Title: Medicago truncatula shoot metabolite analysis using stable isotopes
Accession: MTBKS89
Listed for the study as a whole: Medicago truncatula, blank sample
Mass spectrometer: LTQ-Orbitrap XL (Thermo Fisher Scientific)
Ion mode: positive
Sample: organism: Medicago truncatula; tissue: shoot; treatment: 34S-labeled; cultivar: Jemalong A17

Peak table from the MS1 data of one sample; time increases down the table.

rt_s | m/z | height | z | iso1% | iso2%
1542 | 317.123 | 7.3e5 | 1 | 15 | -
1549 | 959.484 | 7.0e6 | 1 | 51 | 16
1549 | 1108.553 | 6.3e6 | 1 | 55 | 18
1549 | 813.427 | 2.1e6 | 1 | 43 | 9
1549 | 827.442 | 1.6e6 | 1 | 45 | 12
1552 | 1091.526 | 1.1e7 | 1 | 57 | 20
1552 | 565.241 | 2.8e6 | 2 | 58 | -
1552 | 1113.509 | 1.3e6 | 1 | 49 | 18
1552 | 929.474 | 9.5e5 | 1 | 50 | 15
1552 | 121.281 | 7.0e5 | - | - | -
1559 | 990.490 | 1.4e6 | 1 | 50 | 14
1559 | 973.464 | 1.2e6 | 1 | 51 | 15
1559 | 695.364 | 9.0e5 | 1 | 39 | 7
1559 | 841.421 | 7.9e5 | 1 | 46 | 11
1561 | 769.161 | 1.1e6 | 1 | 36 | 9
1564 | 647.271 | 7.4e5 | 1 | 33 | -
1566 | 163.133 | 9.1e5 | 1 | 8 | -
1568 | 959.484 | 1.1e7 | 1 | 52 | 17
1568 | 519.332 | 4.5e6 | 1 | 34 | 5
1568 | 976.511 | 3.8e6 | 1 | 53 | 15
1568 | 827.442 | 2.5e6 | 1 | 43 | 13
1568 | 473.326 | 1.7e6 | 1 | 32 | 5
1568 | 797.432 | 1.7e6 | 1 | 44 | 11
1568 | 813.427 | 1.5e6 | 1 | 43 | 10
1568 | 665.389 | 1.5e6 | 1 | 41 | 7
1568 | 501.321 | 1.1e6 | 1 | 31 | 5
1568 | 981.466 | 1.1e6 | 1 | 50 | 14
1568 | 499.220 | 8.5e5 | 2 | 46 | -
1568 | 681.384 | 8.2e5 | 1 | 35 | 10
1568 | 651.374 | 7.8e5 | 1 | 37 | 9
1568 | 106.610 | 6.8e5 | - | - | -
1575 | 799.171 | 2.0e6 | 1 | 39 | 11
1575 | 649.287 | 1.1e6 | 1 | 38 | 7
1577 | 526.218 | 1.7e6 | 1 | 30 | 5
1582 | 987.479 | 4.3e6 | 1 | 53 | 17
1582 | 1004.506 | 1.5e6 | 1 | 52 | 18
1582 | 513.217 | 1.1e6 | 2 | 51 | -
1582 | 825.427 | 1.1e6 | 1 | 46 | -
1589 | 631.276 | 2.0e6 | 1 | 36 | 7
1589 | 478.192 | 9.5e5 | 1 | 24 | -
1589 | 461.165 | 7.0e5 | 1 | 22 | -
1595 | 647.271 | 2.2e6 | 1 | 35 | -
1597 | 524.203 | 8.1e5 | 1 | 28 | -
1601 | 500.270 | 4.9e6 | 1 | 22 | 3
1601 | 505.225 | 2.7e6 | 1 | 22 | -
1601 | 483.244 | 9.9e5 | 1 | 23 | -
1606 | 1105.541 | 2.7e6 | 1 | 60 | 19
1610 | 975.515 | 2.4e6 | 1 | 55 | 17
1610 | 588.286 | 2.0e6 | 1 | 25 | 3
1612 | 547.144 | 1.3e6 | 1 | 27 | -
1612 | 485.311 | 8.4e5 | 1 | 27 | -
1623 | 1238.579 | 2.8e6 | 1 | 59 | 20
1623 | 1221.552 | 2.7e6 | 1 | 62 | 21
1623 | 1089.510 | 2.6e6 | 1 | 56 | 19
1623 | 630.253 | 2.4e6 | 2 | 60 | -
1623 | 957.468 | 1.5e6 | 1 | 53 | 15
1623 | 503.337 | 1.1e6 | 1 | 31 | 5
1623 | 679.368 | 9.4e5 | 1 | 41 | 7
1623 | 457.331 | 8.9e5 | 1 | 32 | -
1623 | 825.426 | 8.7e5 | 1 | 46 | 10
1623 | 1243.535 | 8.3e5 | 1 | 63 | 25
1630 | 1224.600 | 6.8e5 | 1 | 58 | 20
1638 | 500.270 | 7.1e5 | 1 | 17 | -
1647 | 503.337 | 1.5e6 | 1 | 32 | 5
1647 | 825.426 | 1.5e6 | 1 | 46 | 12
1647 | 457.331 | 1.4e6 | 1 | 31 | -
1647 | 679.369 | 1.3e6 | 1 | 40 | 8
1647 | 564.233 | 1.3e6 | 2 | 65 | -
1647 | 547.145 | 9.4e5 | 1 | 27 | -
1652 | 1089.510 | 3.5e6 | 1 | 61 | 19
1652 | 1106.537 | 3.3e6 | 1 | 57 | 20
1652 | 957.468 | 2.2e6 | 1 | 53 | 18
1652 | 584.746 | 1.2e6 | 2 | 63 | -
1652 | 1111.493 | 1.2e6 | 1 | 54 | 20
1652 | 517.134 | 9.1e5 | 1 | 25 | -
1661 | 1075.531 | 8.2e5 | 1 | 60 | 20
1664 | 1089.547 | 1.1e6 | 1 | 59 | 19
1666 | 611.304 | 1.2e6 | 1 | 34 | 5
1666 | 606.348 | 9.6e5 | 1 | 31 | -
1668 | 571.311 | 5.8e6 | 1 | 33 | 6
1670 | 503.337 | 5.0e6 | 1 | 31 | 5
1670 | 457.331 | 4.9e6 | 1 | 31 | 4
1670 | 679.369 | 4.7e6 | 1 | 41 | 8
1670 | 957.469 | 4.4e6 | 1 | 52 | 17
1670 | 974.496 | 4.1e6 | 1 | 52 | 15
1670 | 825.427 | 2.9e6 | 1 | 48 | 13
1670 | 979.450 | 1.5e6 | 1 | 53 | 16
1670 | 498.212 | 1.3e6 | 2 | 57 | -
1670 | 661.358 | 1.2e6 | 1 | 37 | 8
1670 | 811.411 | 9.7e5 | 1 | 44 | 11
1670 | 615.353 | 8.9e5 | 1 | 37 | 10
1670 | 383.149 | 8.0e5 | 1 | 18 | -
1670 | 976.443 | 7.5e5 | 2 | 109 | -
1672 | 518.725 | 8.9e5 | 2 | 53 | -
1672 | 631.276 | 7.7e5 | 1 | 40 | 8
1679 | 973.500 | 3.0e6 | - | - | -
1679 | 943.489 | 8.2e5 | 1 | 47 | 13
1686 | 985.463 | 2.8e6 | 1 | 50 | 17
1686 | 1002.490 | 1.1e6 | 1 | 50 | 16
1690 | 959.520 | 3.1e6 | 1 | 54 | 17
1692 | 255.065 | 1.1e6 | 1 | 15 | -
1695 | 971.484 | 8.6e5 | 1 | 53 | -
1704 | 552.207 | 7.8e5 | 1 | 30 | 6
1707 | 661.287 | 7.2e6 | 1 | 39 | 8
1709 | 442.228 | 9.5e6 | 1 | 20 | 2
1709 | 447.184 | 4.4e6 | 1 | 19 | 2
1709 | 351.128 | 7.9e5 | 1 | 15 | -
1709 | 249.060 | 7.5e5 | 1 | 10 | -
1723 | 633.292 | 1.6e6 | 1 | 36 | 7
1737 | 1117.542 | 7.3e5 | 1 | 63 | 19
1765 | 171.149 | 1.7e6 | 1 | 10 | -
1772 | 957.505 | 1.3e6 | 1 | 52 | 15
1777 | 498.291 | 1.0e6 | 1 | 25 | -
1779 | 481.264 | 1.2e6 | 1 | 24 | -
1791 | 552.198 | 1.1e6 | 1 | 30 | 4
1793 | 1099.531 | 1.8e6 | 1 | 59 | 20
1798 | 959.520 | 5.6e6 | 1 | 55 | 17
1800 | 396.223 | 7.4e5 | 1 | 19 | -
1816 | 898.464 | 8.6e5 | 1 | 43 | 12
1847 | 953.473 | 9.5e5 | 1 | 52 | 16
1859 | 631.276 | 1.9e6 | 1 | 35 | 7
1877 | 470.259 | 1.6e6 | 1 | 23 | 2
1913 | 1083.537 | 8.0e5 | 1 | 59 | -
1928 | 484.275 | 1.0e7 | 1 | 24 | 3
1928 | 489.231 | 3.3e6 | 1 | 25 | 3
1962 | 795.452 | 1.9e6 | 1 | 47 | 12
1962 | 812.478 | 6.9e5 | 1 | 48 | 12
1965 | 588.322 | 7.7e5 | 1 | 27 | 6
1979 | 484.275 | 8.3e5 | 1 | 22 | -
1991 | 1045.557 | 9.1e6 | 1 | 59 | 21
1991 | 562.769 | 8.9e5 | 2 | 55 | -
1991 | 1067.539 | 7.6e5 | 1 | 57 | 17
1995 | 316.284 | 4.0e6 | 1 | 19 | 2
2006 | 104.836 | 7.4e5 | - | - | -
2008 | 943.525 | 1.4e7 | 1 | 53 | 18
2008 | 965.507 | 1.3e6 | 1 | 53 | 16
2008 | 511.753 | 9.0e5 | 2 | 57 | -
2039 | 1045.557 | 1.1e6 | 1 | 59 | 19
2058 | 1131.557 | 8.7e5 | 1 | 61 | 23
2065 | 318.300 | 1.4e6 | 1 | 20 | -
2084 | 1029.526 | 1.9e6 | 1 | 56 | 19
2096 | 941.510 | 1.8e6 | 1 | 55 | 16
2103 | 299.091 | 8.5e5 | 1 | 17 | -
2119 | 199.180 | 2.7e6 | 1 | 13 | 1
2133 | 1070.059 | 3.1e6 | 1 | 29 | 4
2143 | 118.840 | 1.9e6 | - | - | -
2146 | 923.499 | 8.1e5 | 1 | 54 | 14
2148 | 1069.556 | 4.3e7 | 1 | 60 | 22
2148 | 118.840 | 2.6e6 | - | - | -
2148 | 118.951 | 1.6e6 | - | - | -
2148 | 574.769 | 1.2e6 | 2 | 67 | -
2148 | 1088.530 | 7.4e5 | 2 | 113 | -
2152 | 118.840 | 2.7e6 | - | - | -
2152 | 1091.539 | 1.1e6 | 1 | 60 | 20
2155 | 496.340 | 1.3e6 | 1 | 24 | 4
2185 | 249.206 | 1.7e6 | 1 | 15 | 1
2185 | 271.188 | 1.5e6 | 1 | 14 | 1
2193 | 387.180 | 8.3e6 | 1 | 24 | 2
2193 | 404.207 | 7.4e6 | 1 | 25 | 2
2193 | 409.162 | 3.2e6 | 1 | 23 | 3
2193 | 790.379 | 2.0e6 | 1 | 48 | 12
2193 | 795.335 | 1.3e6 | 1 | 44 | 11
2195 | 432.238 | 4.0e6 | 1 | 26 | 3
2229 | 1155.557 | 6.5e6 | 1 | 64 | 24
2259 | 923.499 | 1.8e6 | 1 | 54 | 17
2273 | 476.277 | 1.1e6 | 1 | 24 | 2
2340 | 636.423 | 7.5e5 | - | - | -
2418 | 518.324 | 2.0e6 | 1 | 28 | 4
2418 | 599.409 | 9.2e5 | 1 | 41 | 10
2424 | 478.293 | 2.0e6 | 1 | 26 | 3
2451 | 532.348 | 8.1e5 | 1 | 31 | 4
2453 | 497.311 | 1.1e6 | 1 | 31 | 4
2461 | 358.368 | 9.7e5 | 1 | 24 | -
2471 | 478.293 | 1.3e6 | 1 | 26 | 3
2473 | 518.324 | 1.6e6 | 1 | 29 | 4
2482 | 374.363 | 1.0e6 | 1 | 24 | 3
2507 | 213.148 | 9.3e5 | - | - | -
2509 | 170.096 | 6.9e5 | 1 | 13 | -
2512 | 213.148 | 1.4e6 | 1 | 13 | -
2532 | 583.414 | 2.5e6 | 1 | 44 | 10
2626 | 454.293 | 2.3e6 | 1 | 23 | 2
2651 | 520.340 | 1.8e6 | 1 | 28 | 4
2700 | 338.341 | 5.8e6 | 1 | 24 | 3
2707 | 714.551 | 1.3e6 | 1 | 46 | 10
2707 | 786.491 | 1.3e6 | 1 | 46 | 11
2747 | 520.340 | 1.3e6 | 1 | 32 | 4
2782 | 613.482 | 1.4e7 | 1 | 42 | 10
2782 | 954.614 | 7.0e6 | 1 | 57 | 20
2782 | 758.569 | 5.4e6 | 1 | 47 | 8
2782 | 775.535 | 3.7e6 | 1 | 49 | 13
2782 | 959.569 | 3.4e6 | 1 | 57 | 18
2782 | 937.588 | 1.5e6 | 1 | 50 | -
2782 | 757.525 | 1.4e6 | 1 | 49 | 13
2782 | 595.472 | 9.4e5 | 1 | 43 | 10
2782 | 335.258 | 8.4e5 | 1 | 25 | -
2820 | 739.503 | 1.3e6 | 1 | 45 | -
2822 | 738.507 | 6.9e5 | - | - | -
2867 | 638.439 | 9.5e5 | 1 | 36 | 8
2893 | 226.159 | 1.4e6 | 1 | 17 | 2
2896 | 932.630 | 2.7e6 | 1 | 57 | 16
